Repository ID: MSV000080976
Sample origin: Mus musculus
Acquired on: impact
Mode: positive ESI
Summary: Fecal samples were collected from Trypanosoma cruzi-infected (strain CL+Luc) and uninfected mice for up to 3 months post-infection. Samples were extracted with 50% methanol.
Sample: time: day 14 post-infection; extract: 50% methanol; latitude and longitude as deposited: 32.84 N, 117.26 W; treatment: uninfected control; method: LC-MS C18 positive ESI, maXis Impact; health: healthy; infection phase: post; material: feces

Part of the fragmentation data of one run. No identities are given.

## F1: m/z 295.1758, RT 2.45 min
	69.074 <5>
	84.049 <12>
	84.086 <20>
	86.101 <100>
	91.059 <9>
	107.053 <9>
	110.076 <11>
	119.052 <7>
	120.085 <42>
	121.088 <7>
	123.047 <15>
	129.106 <10>
	130.091 <24>
	136.080 <53>
	137.064 <31>
	141.106 <7>
	147.045 <6>
	147.118 <20>
	162.058 <5>
	165.060 <29>
	166.092 <12>
	182.084 <19>
	186.126 <7>
	201.125 <9>
	209.043 <5>
	223.111 <6>
	236.133 <16>
	246.188 <5>

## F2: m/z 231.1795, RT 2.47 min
	70.071 <32>
	71.073 <2>
	72.086 <82>
	73.090 <4>
	84.087 <2>
	86.102 <56>
	87.103 <2>
	116.075 <100>
	117.078 <8>
	132.106 <7>

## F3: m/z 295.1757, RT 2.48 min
	69.075 <4>
	70.069 <3>
	84.050 <4>
	84.086 <14>
	86.101 <100>
	87.103 <7>
	107.054 <3>
	110.076 <8>
	119.052 <6>
	120.085 <28>
	123.049 <9>
	124.053 <3>
	129.070 <3>
	129.106 <7>
	130.091 <10>
	136.080 <49>
	137.063 <8>
	141.106 <4>
	147.049 <9>
	147.117 <12>
	156.108 <5>
	165.058 <19>
	166.072 <3>
	166.091 <8>
	177.107 <3>
	182.085 <12>
	201.126 <7>
	236.132 <3>

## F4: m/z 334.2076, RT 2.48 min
	70.071 <5>
	74.066 <17>
	84.050 <18>
	84.086 <6>
	86.101 <34>
	102.060 <40>
	110.074 <11>
	112.080 <14>
	129.103 <7>
	130.091 <100>
	131.093 <6>
	132.106 <37>
	136.079 <13>
	141.070 <4>
	155.085 <21>
	157.100 <15>
	159.082 <5>
	173.096 <29>
	175.111 <31>
	187.111 <4>
	187.147 <12>
	197.132 <13>
	203.105 <8>
	215.140 <6>
	232.113 <7>
	233.152 <20>
	243.138 <13>
	272.167 <4>

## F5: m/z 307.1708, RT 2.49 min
	72.087 <10>
	84.048 <9>
	84.087 <16>
	85.033 <8>
	86.102 <18>
	95.064 <7>
	100.079 <9>
	104.057 <7>
	110.076 <41>
	129.107 <14>
	130.092 <9>
	136.080 <10>
	137.112 <100>
	138.115 <12>
	147.117 <7>
	156.081 <34>
	158.104 <13>
	205.173 <9>
	220.185 <12>
	221.109 <9>
	221.167 <50>
	222.170 <7>
	222.199 <7>
	249.103 <8>
	262.194 <22>
	264.212 <84>
	265.212 <15>
	266.189 <38>

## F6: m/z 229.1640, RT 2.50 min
	70.071 <30>
	72.086 <31>
	86.101 <48>
	87.105 <2>
	116.075 <100>
	117.078 <5>
	132.107 <3>

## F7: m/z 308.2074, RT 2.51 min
	84.049 <3>
	84.085 <6>
	86.102 <11>
	110.075 <16>
	113.075 <3>
	116.075 <4>
	129.107 <3>
	130.090 <6>
	136.066 <3>
	136.082 <3>
	137.112 <100>
	138.116 <8>
	147.117 <3>
	150.117 <5>
	156.081 <7>
	158.102 <3>
	175.123 <4>
	205.175 <5>
	220.186 <11>
	221.169 <35>
	222.173 <6>
	222.201 <8>
	262.195 <16>
	264.211 <69>
	265.214 <13>
	266.189 <38>
	267.189 <6>
	290.190 <6>

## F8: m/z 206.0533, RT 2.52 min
	77.045 <2>
	84.086 <6>
	86.102 <3>
	93.076 <2>
	103.056 <5>
	104.054 <7>
	105.046 <4>
	120.085 <30>
	121.088 <2>
	130.091 <5>
	132.049 <88>
	133.054 <5>
	147.114 <3>
	160.044 <18>
	178.053 <100>
	179.057 <6>

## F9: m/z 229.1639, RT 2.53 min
	70.071 <28>
	72.087 <10>
	86.101 <42>
	116.075 <100>
	117.078 <5>

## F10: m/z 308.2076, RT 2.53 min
	84.086 <6>
	86.101 <7>
	110.076 <5>
	110.101 <3>
	113.077 <2>
	128.112 <2>
	129.109 <3>
	130.092 <3>
	137.111 <100>
	138.114 <8>
	147.117 <2>
	150.064 <2>
	150.120 <3>
	164.135 <2>
	175.124 <2>
	205.174 <5>
	220.185 <10>
	221.169 <42>
	222.172 <6>
	222.200 <6>
	246.199 <5>
	262.195 <16>
	264.210 <73>
	265.213 <9>
	266.190 <35>
	267.192 <6>
	290.191 <4>

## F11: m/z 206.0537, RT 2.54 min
	84.086 <17>
	86.102 <6>
	91.059 <4>
	93.076 <3>
	103.059 <22>
	104.053 <4>
	105.039 <7>
	107.052 <3>
	120.086 <60>
	121.087 <4>
	130.069 <4>
	130.092 <6>
	132.049 <80>
	133.055 <3>
	146.066 <3>
	160.044 <16>
	161.052 <3>
	162.055 <3>
	178.054 <100>
	179.057 <11>
	188.033 <3>

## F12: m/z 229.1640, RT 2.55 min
	70.071 <30>
	72.087 <5>
	84.087 <2>
	86.101 <37>
	116.075 <100>
	117.078 <4>
	149.065 <3>

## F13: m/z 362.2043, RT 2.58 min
	72.086 <15>
	74.067 <9>
	84.050 <22>
	84.086 <18>
	86.102 <56>
	101.074 <19>
	102.060 <38>
	110.076 <12>
	112.080 <11>
	120.085 <15>
	129.107 <12>
	130.090 <13>
	132.106 <38>
	136.080 <15>
	140.074 <88>
	141.072 <12>
	143.123 <8>
	147.115 <11>
	158.085 <27>
	159.084 <19>
	167.087 <10>
	168.069 <21>
	185.097 <29>
	197.133 <21>
	203.106 <100>
	225.124 <9>
	231.100 <20>
	243.137 <41>

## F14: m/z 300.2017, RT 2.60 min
	70.070 <46>
	72.087 <17>
	84.051 <13>
	84.086 <26>
	86.102 <35>
	110.076 <28>
	116.076 <10>
	120.086 <12>
	127.090 <6>
	129.107 <17>
	130.092 <29>
	136.067 <100>
	137.065 <13>
	141.107 <24>
	143.120 <6>
	147.117 <20>
	155.123 <6>
	156.083 <11>
	169.098 <8>
	173.133 <6>
	175.123 <12>
	196.147 <7>
	197.132 <8>
	201.131 <6>
	225.026 <8>
	229.158 <73>
	230.162 <7>
	236.132 <7>

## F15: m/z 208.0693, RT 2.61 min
	116.054 <9>
	134.064 <14>
	144.048 <21>
	145.051 <2>
	148.043 <4>
	162.059 <100>
	163.062 <6>

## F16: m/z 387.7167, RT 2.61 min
	70.071 <27>
	84.049 <15>
	84.086 <19>
	86.101 <41>
	87.061 <20>
	102.060 <27>
	110.075 <18>
	129.106 <24>
	130.091 <35>
	132.105 <38>
	136.079 <21>
	141.070 <21>
	143.049 <17>
	143.122 <15>
	147.116 <52>
	157.100 <26>
	159.081 <43>
	162.058 <24>
	173.098 <24>
	175.122 <15>
	185.096 <20>
	187.074 <33>
	197.132 <16>
	201.126 <20>
	239.106 <18>
	244.170 <100>
	245.171 <16>
	331.200 <34>

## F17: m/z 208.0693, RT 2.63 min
	92.054 <2>
	116.054 <13>
	134.064 <17>
	144.049 <25>
	148.043 <7>
	162.059 <100>
	163.062 <7>

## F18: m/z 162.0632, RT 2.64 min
	77.045 <3>
	79.060 <3>
	89.044 <39>
	90.047 <3>
	91.059 <3>
	95.052 <2>
	105.051 <3>
	106.069 <8>
	107.054 <10>
	108.058 <2>
	116.054 <100>
	117.039 <2>
	117.060 <13>
	133.057 <10>
	134.064 <36>
	135.066 <5>
	144.049 <73>
	145.053 <8>

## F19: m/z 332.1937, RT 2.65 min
	70.071 <5>
	84.086 <6>
	86.101 <4>
	130.091 <6>
	134.065 <6>
	144.049 <6>
	162.059 <100>
	163.062 <10>
	190.055 <5>
	192.038 <4>
	202.021 <7>
	208.064 <4>
	210.047 <8>
	217.123 <5>
	218.015 <3>
	220.031 <9>
	228.057 <6>
	229.158 <7>
	236.028 <3>
	238.042 <14>
	246.009 <5>
	254.038 <5>
	256.053 <15>
	264.020 <14>
	268.194 <4>
	282.031 <39>
	283.035 <4>
	300.043 <6>

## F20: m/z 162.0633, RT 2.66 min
	79.060 <2>
	89.044 <43>
	90.045 <4>
	91.059 <3>
	95.053 <2>
	105.050 <5>
	106.070 <8>
	107.054 <14>
	116.054 <100>
	117.040 <2>
	117.059 <12>
	133.057 <9>
	134.064 <39>
	135.066 <3>
	144.049 <64>
	145.053 <7>

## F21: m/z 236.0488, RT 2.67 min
	104.054 <5>
	105.062 <7>
	107.053 <5>
	110.075 <6>
	116.054 <13>
	117.062 <5>
	120.087 <7>
	133.057 <42>
	134.064 <19>
	136.044 <4>
	136.078 <5>
	144.050 <24>
	146.061 <7>
	148.043 <8>
	160.044 <9>
	161.051 <63>
	162.059 <100>
	163.062 <8>
	176.075 <19>
	178.053 <43>
	192.035 <7>
	202.022 <8>
	208.013 <5>
	208.064 <6>
	210.049 <8>
	218.003 <5>
	220.031 <14>
	228.059 <5>

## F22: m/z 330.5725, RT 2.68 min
	70.070 <2>
	84.085 <4>
	86.101 <3>
	110.075 <4>
	130.090 <4>
	134.063 <4>
	144.049 <5>
	162.059 <100>
	163.062 <10>
	190.054 <5>
	192.037 <4>
	202.022 <5>
	208.064 <5>
	210.048 <7>
	220.031 <10>
	228.059 <5>
	229.157 <4>
	236.029 <3>
	238.042 <13>
	246.011 <6>
	254.037 <7>
	256.053 <13>
	264.021 <20>
	268.192 <5>
	282.032 <41>
	282.185 <3>
	283.034 <3>
	300.040 <7>

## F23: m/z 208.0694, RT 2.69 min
	92.054 <3>
	116.054 <14>
	134.064 <18>
	144.049 <26>
	148.043 <8>
	162.059 <100>
	163.062 <7>

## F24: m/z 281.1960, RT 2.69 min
	84.085 <2>
	86.102 <24>
	103.128 <2>
	120.085 <2>
	122.041 <2>
	137.064 <100>
	138.067 <10>
	147.095 <3>
	151.079 <3>
	162.059 <7>
	179.075 <4>
	181.053 <3>
	225.078 <3>
	264.163 <5>

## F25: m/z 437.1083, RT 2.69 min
	116.076 <3>
	162.059 <29>
	163.062 <3>
	190.054 <5>
	208.065 <7>
	229.158 <3>
	230.046 <100>
	231.049 <13>
	246.011 <3>
	264.020 <7>
	282.032 <16>
	283.035 <4>
	300.042 <3>

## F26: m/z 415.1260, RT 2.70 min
	162.059 <100>
	163.062 <10>
	190.054 <22>
	191.057 <2>
	208.064 <43>
	209.068 <5>

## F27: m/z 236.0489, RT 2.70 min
	84.084 <5>
	86.103 <5>
	110.076 <4>
	116.054 <12>
	120.087 <13>
	131.054 <5>
	133.057 <16>
	134.064 <18>
	144.050 <19>
	146.065 <9>
	148.043 <7>
	161.050 <26>
	162.058 <100>
	163.061 <10>
	164.071 <4>
	174.027 <4>
	176.074 <12>
	178.054 <20>
	190.055 <6>
	192.039 <6>
	202.019 <6>
	208.010 <4>
	208.061 <10>
	210.048 <12>
	220.033 <10>
	221.037 <4>
	228.056 <8>
	233.987 <5>

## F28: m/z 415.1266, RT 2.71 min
	162.059 <100>
	163.062 <11>
	190.054 <22>
	191.057 <3>
	208.064 <41>
	209.067 <5>

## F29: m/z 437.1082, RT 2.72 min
	116.075 <2>
	158.100 <2>
	162.059 <29>
	163.063 <3>
	190.054 <5>
	208.064 <7>
	229.158 <2>
	230.046 <100>
	231.049 <14>
	231.118 <2>
	246.012 <2>
	256.052 <2>
	264.021 <6>
	282.032 <18>
	283.035 <3>
	300.042 <3>

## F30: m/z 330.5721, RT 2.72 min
	70.072 <2>
	84.086 <3>
	130.090 <2>
	134.065 <4>
	144.049 <4>
	162.059 <100>
	163.062 <9>
	174.026 <2>
	190.054 <6>
	192.038 <4>
	202.021 <6>
	208.065 <5>
	210.047 <6>
	218.015 <2>
	220.031 <8>
	228.057 <5>
	229.158 <8>
	236.028 <3>
	238.043 <14>
	246.011 <6>
	254.036 <6>
	256.053 <13>
	264.021 <18>
	268.193 <3>
	282.032 <38>
	283.034 <4>
	300.042 <5>

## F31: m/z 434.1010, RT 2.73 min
	86.102 <2>
	162.059 <60>
	163.062 <7>
	190.054 <12>
	208.064 <19>
	229.159 <3>
	230.046 <100>
	231.049 <4>
	238.044 <2>
	246.012 <5>
	256.053 <3>
	264.022 <12>
	282.032 <30>
	283.034 <4>
	300.043 <5>

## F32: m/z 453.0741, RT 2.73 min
	72.086 <7>
	86.102 <61>
	110.076 <15>
	120.084 <9>
	129.106 <6>
	130.091 <7>
	132.107 <8>
	136.081 <6>
	147.115 <8>
	156.081 <6>
	162.059 <44>
	163.063 <7>
	171.081 <6>
	171.155 <6>
	190.056 <8>
	199.188 <7>
	208.064 <24>
	225.105 <5>
	244.131 <16>
	245.190 <100>
	246.015 <21>
	246.193 <21>
	247.113 <6>
	256.057 <8>
	264.020 <29>
	282.032 <60>
	283.040 <9>
	300.046 <8>

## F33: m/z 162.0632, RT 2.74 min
	79.059 <3>
	89.044 <44>
	90.045 <3>
	91.059 <4>
	105.049 <6>
	106.070 <7>
	107.054 <13>
	116.054 <100>
	117.059 <13>
	133.057 <7>
	134.064 <35>
	135.068 <3>
	144.049 <61>
	145.053 <7>
	162.059 <42>

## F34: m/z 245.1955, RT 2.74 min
	69.076 <5>
	85.033 <16>
	86.101 <85>
	87.105 <4>
	98.066 <3>
	116.054 <12>
	117.060 <4>
	129.107 <3>
	130.096 <5>
	132.105 <3>
	134.065 <11>
	136.081 <3>
	144.048 <12>
	162.059 <100>
	163.063 <4>
	174.026 <6>
	183.018 <3>
	192.037 <12>
	199.092 <4>
	202.023 <7>
	208.034 <5>
	210.047 <17>
	218.014 <4>
	220.031 <11>
	226.041 <4>
	228.057 <9>
	236.026 <7>
	238.042 <15>

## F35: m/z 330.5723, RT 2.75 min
	70.071 <3>
	134.063 <4>
	144.049 <4>
	162.059 <100>
	163.062 <9>
	190.053 <7>
	192.037 <5>
	202.022 <6>
	208.065 <3>
	210.046 <6>
	220.032 <7>
	228.058 <6>
	229.158 <9>
	236.029 <4>
	238.042 <14>
	246.011 <6>
	254.037 <7>
	256.052 <15>
	264.022 <15>
	282.031 <36>
	283.036 <4>
	300.043 <5>

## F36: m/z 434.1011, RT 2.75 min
	86.101 <2>
	162.059 <67>
	163.062 <6>
	190.054 <15>
	191.057 <2>
	208.064 <21>
	209.067 <3>
	230.046 <100>
	231.049 <4>
	238.042 <3>
	246.010 <4>
	256.054 <3>
	264.022 <10>
	282.031 <31>
	283.035 <4>
	300.042 <6>

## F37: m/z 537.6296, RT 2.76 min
	129.106 <2>
	162.059 <100>
	163.062 <10>
	187.149 <3>
	190.054 <35>
	191.056 <4>
	208.064 <52>
	209.067 <6>
	229.158 <4>
	236.042 <4>
	246.012 <6>
	264.022 <17>
	265.023 <2>
	282.032 <48>
	283.036 <7>
	300.041 <8>
	328.039 <6>
	330.204 <7>
	453.063 <67>
	454.066 <16>
	455.071 <2>
	471.074 <23>
	472.078 <6>

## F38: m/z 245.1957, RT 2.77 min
	69.075 <8>
	84.086 <6>
	85.033 <7>
	86.101 <100>
	87.103 <4>
	116.053 <4>
	120.084 <3>
	130.071 <3>
	130.094 <5>
	132.106 <3>
	134.065 <7>
	136.081 <3>
	144.049 <10>
	147.116 <3>
	155.122 <3>
	162.059 <76>
	163.060 <5>
	174.026 <3>
	192.037 <6>
	202.020 <8>
	208.033 <3>
	209.098 <3>
	210.046 <14>
	218.017 <3>
	220.032 <15>
	228.058 <11>
	236.027 <7>
	238.042 <19>

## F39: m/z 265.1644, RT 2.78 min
	84.086 <4>
	86.102 <5>
	91.062 <2>
	103.058 <8>
	110.075 <10>
	118.070 <2>
	120.085 <100>
	121.087 <6>
	122.076 <3>
	130.090 <2>
	137.064 <5>
	141.106 <3>
	147.119 <3>
	156.081 <3>
	162.061 <11>
	167.094 <3>
	188.037 <2>
	210.048 <3>
	215.142 <2>
	220.036 <3>
	221.132 <3>
	228.058 <2>
	256.055 <4>

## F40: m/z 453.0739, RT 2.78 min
	86.101 <63>
	87.105 <6>
	110.076 <16>
	116.076 <5>
	120.084 <9>
	129.107 <6>
	130.092 <9>
	132.106 <6>
	136.080 <5>
	147.117 <6>
	156.081 <7>
	162.059 <32>
	166.091 <9>
	173.132 <7>
	182.087 <5>
	190.055 <9>
	199.185 <6>
	208.065 <10>
	231.111 <5>
	244.133 <8>
	244.169 <9>
	245.189 <100>
	246.013 <7>
	246.193 <14>
	256.052 <8>
	264.022 <17>
	282.032 <38>
	300.045 <5>

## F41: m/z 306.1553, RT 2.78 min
	70.071 <14>
	74.065 <7>
	84.086 <12>
	86.101 <30>
	110.076 <21>
	120.086 <18>
	129.107 <11>
	130.069 <12>
	132.084 <10>
	136.080 <9>
	137.065 <9>
	144.085 <14>
	146.065 <45>
	147.117 <7>
	158.092 <10>
	159.095 <17>
	162.059 <13>
	170.063 <6>
	173.132 <9>
	175.123 <30>
	188.074 <100>
	189.078 <10>
	205.102 <7>
	236.132 <7>
	255.148 <6>
	264.209 <6>
	272.175 <29>
	273.176 <8>

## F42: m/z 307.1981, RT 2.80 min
	70.071 <22>
	72.088 <15>
	74.066 <13>
	84.086 <34>
	86.102 <76>
	107.055 <20>
	110.076 <44>
	116.076 <16>
	120.086 <22>
	129.105 <13>
	130.093 <15>
	136.079 <32>
	140.085 <15>
	144.084 <16>
	146.065 <46>
	147.118 <21>
	158.099 <21>
	162.060 <24>
	173.130 <13>
	175.123 <100>
	176.121 <13>
	188.074 <74>
	201.127 <17>
	206.121 <17>
	255.150 <22>
	264.210 <15>
	272.175 <67>
	305.160 <17>

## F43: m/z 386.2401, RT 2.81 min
	70.071 <6>
	84.085 <7>
	86.101 <14>
	95.065 <7>
	110.076 <100>
	111.078 <7>
	112.090 <8>
	116.073 <5>
	120.084 <9>
	127.091 <7>
	129.106 <6>
	136.081 <8>
	143.123 <6>
	147.119 <9>
	156.081 <53>
	157.084 <6>
	159.096 <7>
	162.059 <5>
	170.063 <6>
	171.153 <8>
	173.133 <5>
	175.123 <7>
	201.126 <6>
	338.211 <9>
	340.226 <69>
	341.225 <16>
	342.242 <9>
	384.220 <10>

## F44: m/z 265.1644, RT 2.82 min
	70.068 <3>
	72.086 <38>
	84.085 <5>
	86.102 <5>
	91.060 <5>
	103.060 <6>
	104.057 <11>
	107.053 <3>
	110.075 <7>
	113.112 <3>
	116.075 <9>
	117.038 <6>
	120.085 <100>
	121.089 <7>
	129.108 <3>
	130.068 <5>
	131.054 <4>
	141.107 <3>
	145.033 <19>
	149.065 <6>
	162.061 <9>
	166.090 <13>
	169.139 <3>
	175.090 <3>
	175.123 <3>
	177.059 <27>
	178.066 <3>
	221.057 <3>

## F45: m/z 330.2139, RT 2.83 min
	70.071 <46>
	72.086 <18>
	84.087 <20>
	86.102 <59>
	110.074 <32>
	116.075 <27>
	120.086 <44>
	129.106 <24>
	130.091 <25>
	136.081 <29>
	142.128 <21>
	143.124 <18>
	146.065 <14>
	147.118 <23>
	156.081 <19>
	162.059 <55>
	171.117 <33>
	173.096 <14>
	183.118 <17>
	187.113 <16>
	187.148 <100>
	199.110 <16>
	201.128 <16>
	215.145 <18>
	229.158 <14>
	235.090 <15>
	267.118 <38>
	282.033 <33>

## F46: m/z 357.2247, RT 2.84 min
	70.071 <42>
	72.085 <16>
	84.049 <31>
	84.086 <30>
	86.102 <74>
	101.075 <21>
	110.075 <36>
	116.075 <35>
	120.085 <16>
	129.070 <44>
	129.107 <31>
	130.090 <21>
	136.080 <21>
	141.069 <17>
	143.123 <18>
	147.117 <27>
	152.112 <21>
	156.081 <30>
	169.138 <42>
	175.123 <17>
	182.134 <25>
	183.118 <37>
	196.148 <59>
	197.132 <100>
	199.111 <19>
	214.158 <68>
	229.159 <34>
	310.213 <17>

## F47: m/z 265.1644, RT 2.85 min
	70.071 <4>
	72.086 <29>
	91.060 <2>
	103.059 <9>
	104.058 <5>
	110.076 <3>
	116.075 <11>
	117.039 <4>
	120.085 <100>
	121.088 <8>
	145.032 <17>
	149.064 <5>
	162.058 <3>
	166.090 <12>
	167.092 <2>
	177.060 <15>
	178.061 <2>
	203.050 <2>
	221.059 <6>

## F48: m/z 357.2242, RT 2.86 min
	70.071 <31>
	84.049 <23>
	86.102 <76>
	101.076 <20>
	102.060 <17>
	110.076 <100>
	116.075 <40>
	120.086 <14>
	129.070 <30>
	130.090 <26>
	132.108 <17>
	138.096 <16>
	141.070 <14>
	147.116 <19>
	155.123 <17>
	156.081 <56>
	169.137 <17>
	175.124 <20>
	182.134 <37>
	183.117 <64>
	196.148 <37>
	197.133 <50>
	199.113 <19>
	200.143 <25>
	214.158 <27>
	229.160 <26>
	310.215 <35>
	357.222 <24>

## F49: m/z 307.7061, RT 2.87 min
	70.071 <18>
	72.087 <16>
	84.050 <19>
	84.087 <25>
	86.102 <71>
	110.077 <37>
	116.076 <10>
	120.086 <21>
	129.107 <12>
	130.090 <19>
	136.081 <13>
	147.118 <15>
	158.098 <19>
	159.097 <12>
	173.131 <10>
	175.123 <100>
	176.127 <12>
	183.118 <22>
	185.168 <10>
	188.074 <10>
	221.103 <13>
	244.170 <13>
	255.151 <15>
	264.209 <17>
	272.175 <70>
	274.190 <13>
	305.157 <14>
	306.163 <10>

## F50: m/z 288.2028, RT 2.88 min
	70.071 <21>
	72.086 <20>
	84.050 <5>
	84.086 <17>
	86.101 <100>
	87.103 <8>
	103.057 <6>
	110.076 <20>
	112.080 <5>
	116.075 <59>
	120.085 <35>
	127.091 <5>
	128.112 <5>
	129.107 <68>
	130.091 <29>
	132.107 <6>
	136.081 <5>
	143.122 <86>
	144.124 <5>
	146.065 <6>
	147.118 <23>
	156.082 <5>
	158.100 <5>
	159.093 <5>
	162.064 <5>
	215.108 <6>
	217.110 <6>
	269.096 <5>

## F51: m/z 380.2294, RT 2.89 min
	70.071 <31>
	72.087 <63>
	84.049 <14>
	84.086 <16>
	86.102 <56>
	110.075 <66>
	116.076 <15>
	120.086 <43>
	129.107 <18>
	130.091 <22>
	136.081 <49>
	147.117 <21>
	165.059 <24>
	169.102 <14>
	171.153 <82>
	173.131 <37>
	178.136 <18>
	182.085 <31>
	197.134 <18>
	199.149 <16>
	216.092 <39>
	223.158 <27>
	231.104 <14>
	234.127 <100>
	235.129 <14>
	279.137 <24>
	281.154 <18>
	286.096 <16>
